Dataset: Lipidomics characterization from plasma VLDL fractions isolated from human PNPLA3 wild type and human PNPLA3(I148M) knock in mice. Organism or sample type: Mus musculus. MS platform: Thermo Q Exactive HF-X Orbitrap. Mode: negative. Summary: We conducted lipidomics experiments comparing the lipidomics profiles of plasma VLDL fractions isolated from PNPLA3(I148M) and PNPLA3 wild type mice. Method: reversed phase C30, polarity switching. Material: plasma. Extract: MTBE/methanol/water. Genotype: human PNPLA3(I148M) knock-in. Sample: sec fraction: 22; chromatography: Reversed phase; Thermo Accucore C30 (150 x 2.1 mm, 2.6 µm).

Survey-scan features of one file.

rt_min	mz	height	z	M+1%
20.11	550.9452	5.4e4	-	-
20.13	595.5682	2.0e5	-	-
20.13	525.4710	8.4e4	-	-
20.13	737.5821	6.3e4	-	-
20.16	249.2139	1.3e5	-	-
20.16	384.0837	8.2e4	-	-
20.16	365.1348	6.6e4	-	-
20.17	294.1794	1.0e5	-	-
20.17	426.9851	7.7e4	-	-
20.18	471.4049	7.1e4	-	-
20.18	522.9109	6.7e4	-	-
20.18	1011.8721	5.8e4	-	-
20.18	238.0080	5.5e4	-	-
20.20	793.6309	8.0e4	-	-
20.20	276.1037	7.5e4	-	-
20.20	203.0206	6.6e4	-	-
20.20	468.4513	6.6e4	-	-
20.20	471.9432	6.0e4	-	-
20.21	236.1056	1.2e5	-	-
20.21	743.5956	7.9e4	-	-
20.23	719.5871	9.2e4	-	-
20.23	442.8950	8.2e4	-	-
20.23	301.5252	7.8e4	-	-
20.23	580.5764	6.4e4	-	-
20.24	345.9830	7.8e4	-	-
20.24	568.8919	6.4e4	-	-
20.27	266.9103	9.7e4	-	-
20.27	486.9521	8.6e4	-	-
20.29	245.9890	1.1e5	-	-
20.29	581.5539	1.1e5	-	-
20.29	542.8551	8.2e4	-	-
20.29	538.9264	7.9e4	-	-
20.30	248.8283	9.6e4	-	-
20.30	262.1239	8.3e4	-	-
20.32	390.8707	7.7e4	-	-
20.32	486.4235	7.2e4	-	-
20.32	300.1319	5.4e4	-	-
20.33	596.5717	1.1e5	-	-
20.33	225.8970	1.0e5	-	-
20.33	341.1581	9.2e4	-	-
20.33	362.9417	7.6e4	-	-
20.33	421.9424	6.9e4	-	-
20.34	273.1206	1.1e5	-	-
20.34	385.1344	5.6e4	-	-
20.36	536.9293	1.0e5	-	-
20.36	229.1078	6.3e4	-	-
20.36	582.8806	5.5e4	-	-
20.37	315.0820	9.3e4	-	-
20.37	246.1211	7.2e4	-	-
20.37	737.5824	6.9e4	-	-
20.39	358.0861	1.1e5	-	-
20.39	467.9483	1.0e5	-	-
20.39	246.9775	8.4e4	-	-
20.39	304.1267	8.2e4	-	-
20.42	460.8918	8.3e4	-	-
20.42	552.9428	8.3e4	-	-
20.43	230.0415	8.4e4	-	-
20.43	557.5032	7.9e4	-	-
20.43	793.6315	7.0e4	-	-
20.43	525.4911	7.0e4	-	-
20.45	212.9107	1.4e5	-	-
20.45	399.9602	1.2e5	-	-
20.45	247.0941	1.1e5	-	-
20.45	581.5325	1.0e5	-	-
20.45	344.0910	8.9e4	-	-
20.45	244.1067	8.1e4	-	-
20.45	507.8770	6.4e4	-	-
20.45	209.9266	5.4e4	-	-
20.46	224.9672	1.7e5	-	-
20.46	456.8983	9.5e4	-	-
20.46	588.8354	9.1e4	-	-
20.46	262.9896	7.4e4	-	-
20.46	397.3690	7.2e4	-	-
20.46	529.4720	5.5e4	-	-
20.48	472.9364	1.3e5	-	-
20.48	329.1585	1.2e5	-	-
20.48	995.8796	1.1e5	-	-
20.48	203.0205	7.8e4	-	-
20.48	553.5226	6.3e4	-	-
20.49	584.8412	1.0e5	-	-
20.49	331.1130	9.3e4	-	-
20.49	514.8941	6.5e4	-	-
20.51	486.9521	9.7e4	-	-
20.51	613.5665	8.6e4	-	-
20.52	635.6360	1.1e5	-	-
20.52	301.0766	7.3e4	-	-
20.52	737.5822	7.2e4	-	-
20.52	246.1212	7.0e4	-	-
20.54	421.9428	7.0e4	-	-
20.55	568.8922	1.1e5	-	-
20.55	663.6672	6.2e4	-	-
20.57	243.0604	1.1e5	-	-
20.58	375.1644	7.4e4	-	-
20.58	454.4357	5.8e4	-	-
20.60	348.8701	1.9e5	-	-
20.60	241.0947	9.6e4	-	-
20.60	247.7947	8.2e4	-	-
20.60	538.9264	7.7e4	-	-
20.60	345.9829	7.3e4	-	-
20.60	654.8257	6.7e4	-	-
20.61	596.5718	8.7e4	-	-
20.61	231.0488	7.7e4	-	-
20.61	238.0078	7.6e4	-	-
20.63	235.9192	7.8e4	-	-
20.64	367.9072	9.0e4	-	-
20.64	208.0494	8.9e4	-	-
20.64	524.5138	8.5e4	-	-
20.64	486.4237	7.9e4	-	-
20.64	301.5251	7.4e4	-	-
20.64	568.5403	7.2e4	-	-
20.66	386.1300	1.0e5	-	-
20.66	581.5544	6.0e4	-	-
20.67	507.8765	6.5e4	-	-
20.68	400.1091	1.1e5	-	-
20.68	525.4710	9.4e4	-	-
20.68	457.1670	9.1e4	-	-
20.68	553.5024	9.0e4	-	-
20.70	249.0144	8.9e4	-	-
20.70	519.9192	5.9e4	-	-
20.71	249.0017	2.1e5	-	-
20.71	536.9292	8.7e4	-	-
20.71	248.8307	8.4e4	-	-
20.71	246.9775	8.4e4	-	-
20.71	472.9114	6.9e4	-	-
20.71	371.1686	6.6e4	-	-
20.73	458.8950	1.2e5	-	-
20.73	568.8915	9.2e4	-	-
20.73	421.9427	8.9e4	-	-
20.73	249.0229	8.7e4	-	-
20.73	334.9979	6.6e4	-	-
20.74	556.8718	1.1e5	-	-
20.74	426.9854	8.7e4	-	-
20.74	854.9604	6.5e4	-	-
20.77	385.1349	9.0e4	-	-
20.77	250.1601	8.1e4	-	-
20.77	681.6410	7.7e4	-	-
20.77	341.1085	6.1e4	-	-
20.77	286.0271	5.8e4	-	-
20.79	248.9494	2.0e5	-	-
20.79	249.0095	1.4e5	-	-
20.79	508.8691	9.5e4	-	-
20.79	208.0725	9.3e4	-	-
20.79	427.1565	8.5e4	-	-
20.79	594.5918	7.6e4	-	-
20.80	514.9215	1.5e5	-	-
20.80	466.9448	1.2e5	-	-
20.80	494.8530	9.7e4	-	-
20.80	280.9309	8.2e4	-	-
20.80	510.4974	8.1e4	-	-
20.82	585.5351	1.1e5	-	-
20.82	510.8823	9.7e4	-	-
20.82	542.8555	9.2e4	-	-
20.82	396.8918	8.4e4	-	-
20.82	315.1426	8.4e4	-	-
20.82	402.8852	7.7e4	-	-
20.82	532.9310	7.6e4	-	-
20.82	536.8853	7.6e4	-	-
20.82	333.9383	7.2e4	-	-
20.82	293.1030	6.6e4	-	-
20.82	219.0984	6.3e4	-	-
20.82	427.1064	6.3e4	-	-
20.82	357.2273	6.2e4	-	-
20.82	301.0769	5.9e4	-	-
20.82	654.6129	5.8e4	-	-
20.83	346.9974	1.3e5	-	-
20.83	221.1543	9.7e4	-	-
20.83	609.5855	9.5e4	-	-
20.83	763.6058	9.4e4	-	-
20.83	285.9674	8.8e4	-	-
20.83	239.1294	8.8e4	-	-
20.83	312.9189	8.7e4	-	-
20.83	534.8672	8.5e4	-	-
20.83	213.0991	7.7e4	-	-
20.84	460.8922	1.1e5	-	-
20.84	529.4725	8.5e4	-	-
20.84	341.1582	6.9e4	-	-
20.84	780.7528	6.8e4	-	-
20.86	262.9894	1.2e5	-	-
20.86	490.8589	8.1e4	-	-
20.87	566.5606	1.1e5	-	-
20.87	514.8939	9.0e4	-	-
20.87	371.1693	7.2e4	-	-
20.87	203.0205	6.7e4	-	-
20.89	245.9889	6.3e4	-	-
20.90	584.8412	1.1e5	-	-
20.90	624.6030	1.1e5	-	-
20.90	835.8126	9.7e4	-	-
20.90	497.4403	6.3e4	-	-
20.92	315.1035	9.4e4	-	-
20.92	626.5805	8.7e4	-	-
20.92	238.0077	5.3e4	-	-
20.93	253.0891	9.6e4	-	-
20.93	580.5766	9.1e4	-	-
20.93	578.8698	8.3e4	-	-
20.93	689.9611	8.3e4	-	-
20.93	482.4664	7.2e4	-	-
20.93	470.9132	7.1e4	-	-
20.93	440.4196	6.8e4	-	-
20.93	530.9339	5.0e4	-	-
20.95	227.0283	1.1e5	-	-
20.95	522.9114	9.5e4	-	-
20.95	230.0415	8.8e4	-	-
20.95	249.1497	6.7e4	-	-
20.95	266.0753	6.1e4	-	-
20.96	304.1267	1.0e5	-	-
20.96	798.6078	9.1e4	-	-
20.96	375.1645	8.0e4	-	-
20.96	457.1671	7.6e4	-	-
20.96	505.9035	7.4e4	-	-
20.97	538.5296	1.0e5	-	-
20.97	250.1603	8.2e4	-	-
20.97	480.9593	5.5e4	-	-
20.97	594.9638	5.5e4	-	-
20.99	225.8970	1.1e5	-	-
20.99	496.4832	6.7e4	-	-
20.99	838.9492	6.6e4	-	-
20.99	208.0495	6.2e4	-	-
21.00	570.8904	1.0e5	-	-
21.00	229.1082	7.2e4	-	-
21.02	579.5730	2.1e5	-	-
21.02	348.8701	9.9e4	-	-
21.02	620.8647	9.0e4	-	-
21.02	584.9067	8.6e4	-	-
21.02	863.8439	7.8e4	-	-
21.04	586.8381	1.3e5	-	-
21.04	618.8678	8.7e4	-	-
21.04	293.1029	8.3e4	-	-
21.04	622.8617	7.3e4	-	-
21.04	596.5711	7.1e4	-	-
21.04	327.0930	7.0e4	-	-
21.04	756.9465	6.9e4	-	-
21.04	300.1319	6.5e4	-	-
21.04	429.1356	6.4e4	-	-
21.04	399.1505	6.4e4	-	-
21.04	301.0771	5.4e4	-	-
21.05	814.6021	1.3e5	-	-
21.05	572.8881	1.2e5	-	-
21.05	586.9034	8.8e4	-	-
21.06	854.9615	8.4e4	-	-
21.08	266.9106	1.2e5	-	-
21.08	454.4357	5.5e4	-	-
21.09	543.0275	2.2e5	-	-
21.09	269.1401	8.2e4	-	-
21.09	536.9291	7.1e4	-	-
21.11	224.9649	1.6e5	-	-
21.11	641.5980	8.4e4	-	-
21.11	239.1294	7.6e4	-	-
21.11	221.0816	6.1e4	-	-
21.12	544.9676	5.8e4	-	-
21.12	581.5333	5.5e4	-	-
21.14	371.1689	1.0e5	-	-
21.14	403.1589	9.9e4	-	-
21.15	342.0535	1.3e5	-	-
21.15	247.0941	1.1e5	-	-
21.15	719.5876	1.1e5	-	-
21.15	262.1238	1.1e5	-	-
21.15	248.8312	7.9e4	-	-
21.15	237.0878	7.8e4	-	-
21.15	468.4508	6.9e4	-	-
21.15	677.6836	6.3e4	-	-
21.15	238.0080	6.0e4	-	-
21.17	224.9686	1.3e5	-	-
21.17	522.9116	1.2e5	-	-
21.17	707.6929	1.0e5	-	-
21.17	494.8534	7.3e4	-	-
21.18	484.9552	2.0e5	-	-
21.18	715.6142	1.2e5	-	-
21.18	274.9768	1.2e5	-	-
21.18	737.5817	1.2e5	-	-
21.18	486.4237	1.1e5	-	-
21.18	262.9895	1.0e5	-	-
21.18	519.9200	9.2e4	-	-
21.18	312.9190	9.0e4	-	-
21.18	737.7024	7.2e4	-	-
21.19	278.1110	1.2e5	-	-
21.19	249.2135	1.1e5	-	-
21.19	490.8589	1.1e5	-	-
21.19	590.8330	8.5e4	-	-
21.19	836.8148	8.3e4	-	-
21.19	303.1318	7.7e4	-	-
21.19	267.0105	7.5e4	-	-
21.19	435.8948	6.3e4	-	-
21.21	556.8717	1.2e5	-	-
21.21	486.9519	1.1e5	-	-
21.21	421.9424	1.1e5	-	-
21.21	257.1256	9.8e4	-	-
21.21	365.1351	9.8e4	-	-
21.21	439.8892	9.5e4	-	-
21.21	334.9978	8.6e4	-	-
21.21	208.0494	7.5e4	-	-
21.21	608.6078	7.5e4	-	-
21.21	375.1644	7.1e4	-	-
21.21	606.9502	6.8e4	-	-
21.21	286.1164	6.6e4	-	-
21.22	656.8861	2.2e5	-	-
21.22	554.8741	2.2e5	-	-
21.22	374.9070	2.2e5	-	-
21.22	442.8947	1.9e5	-	-
21.22	500.9067	1.7e5	-	-
21.22	346.9975	1.4e5	-	-
21.22	362.9416	1.4e5	-	-
21.22	400.1088	1.2e5	-	-
21.22	315.1036	9.4e4	-	-
21.22	253.0892	9.3e4	-	-
21.22	294.0976	9.2e4	-	-
21.22	399.1504	9.0e4	-	-
21.22	470.9724	7.3e4	-	-
21.22	356.9803	7.2e4	-	-
21.24	378.9188	2.0e5	-	-
21.24	285.9673	1.7e5	-	-
21.24	344.0910	1.5e5	-	-
21.24	401.9258	1.4e5	-	-
21.24	456.8980	1.3e5	-	-
21.24	249.1497	1.2e5	-	-
21.24	321.9445	1.1e5	-	-
21.24	480.9602	1.1e5	-	-
21.24	258.1214	1.1e5	-	-
21.24	331.1128	1.1e5	-	-
21.24	286.0272	1.1e5	-	-
21.24	255.1100	9.5e4	-	-
21.24	393.1306	9.5e4	-	-
21.24	404.9297	9.3e4	-	-
21.24	763.6052	9.2e4	-	-
21.24	835.8129	9.1e4	-	-
21.24	279.0098	9.0e4	-	-
21.24	201.1131	8.4e4	-	-
21.24	317.9518	8.1e4	-	-
21.25	550.8803	2.1e5	-	-
21.25	467.9484	1.7e5	-	-
21.25	212.9877	1.6e5	-	-
21.25	300.0817	1.5e5	-	-
21.25	333.9385	1.4e5	-	-
21.25	510.8825	1.3e5	-	-
21.25	292.0905	1.3e5	-	-
21.25	557.9175	1.2e5	-	-
21.25	396.8915	1.2e5	-	-
21.25	854.9619	1.1e5	-	-
21.25	276.1037	1.1e5	-	-
21.25	301.0769	1.0e5	-	-
21.25	308.9165	9.8e4	-	-
21.25	457.9192	9.7e4	-	-
21.25	402.9854	9.7e4	-	-
21.25	538.9602	9.1e4	-	-
21.25	357.0776	8.6e4	-	-
21.25	458.3920	8.4e4	-	-
21.25	470.9135	8.2e4	-	-
21.25	669.6288	7.6e4	-	-
21.25	246.1211	7.2e4	-	-
21.25	530.9356	6.8e4	-	-
21.25	504.8774	6.7e4	-	-
21.25	654.6121	6.6e4	-	-
21.25	203.0205	6.4e4	-	-
21.27	536.8642	1.8e5	-	-
21.27	204.9702	1.7e5	-	-
21.27	514.8938	1.1e5	-	-
21.27	460.8918	9.1e4	-	-
21.27	505.9039	9.1e4	-	-
21.27	247.7942	8.6e4	-	-
21.27	357.2271	7.9e4	-	-
21.27	496.4831	6.6e4	-	-
21.27	371.0816	6.4e4	-	-
21.28	540.8584	1.8e5	-	-
21.28	264.9345	1.5e5	-	-
21.28	736.5859	1.3e5	-	-
21.28	469.9138	1.3e5	-	-
21.28	494.8528	1.3e5	-	-
21.28	578.8698	1.2e5	-	-
21.28	588.8358	1.2e5	-	-
21.28	535.9353	1.2e5	-	-
21.28	426.9853	9.5e4	-	-
21.28	427.1567	9.4e4	-	-
21.28	472.9125	8.6e4	-	-
21.28	503.9068	8.0e4	-	-
21.28	538.5295	7.7e4	-	-
21.28	566.8935	5.8e4	-	-
21.28	402.8851	5.7e4	-	-
21.28	229.1310	5.5e4	-	-
21.30	273.1206	1.1e5	-	-
21.30	248.8273	1.1e5	-	-
21.32	663.6673	1.1e5	-	-
21.32	568.8919	7.6e4	-	-
21.32	249.0225	7.5e4	-	-
21.32	457.1667	7.4e4	-	-
21.34	348.8702	1.1e5	-	-
21.34	584.8412	9.7e4	-	-
21.34	227.0928	6.3e4	-	-
21.34	369.0669	6.1e4	-	-
21.37	594.5922	1.3e5	-	-
21.37	480.9599	5.7e4	-	-
21.38	346.8723	1.3e5	-	-
21.40	624.6030	8.4e4	-	-
21.40	208.0727	6.0e4	-	-
21.41	572.8880	1.0e5	-	-
21.41	836.8146	8.2e4	-	-
21.41	345.9830	7.1e4	-	-
21.43	224.9642	1.7e5	-	-
21.43	618.8679	9.0e4	-	-
21.43	426.9511	8.8e4	-	-
21.44	838.9501	6.6e4	-	-
21.46	362.8761	9.3e4	-	-
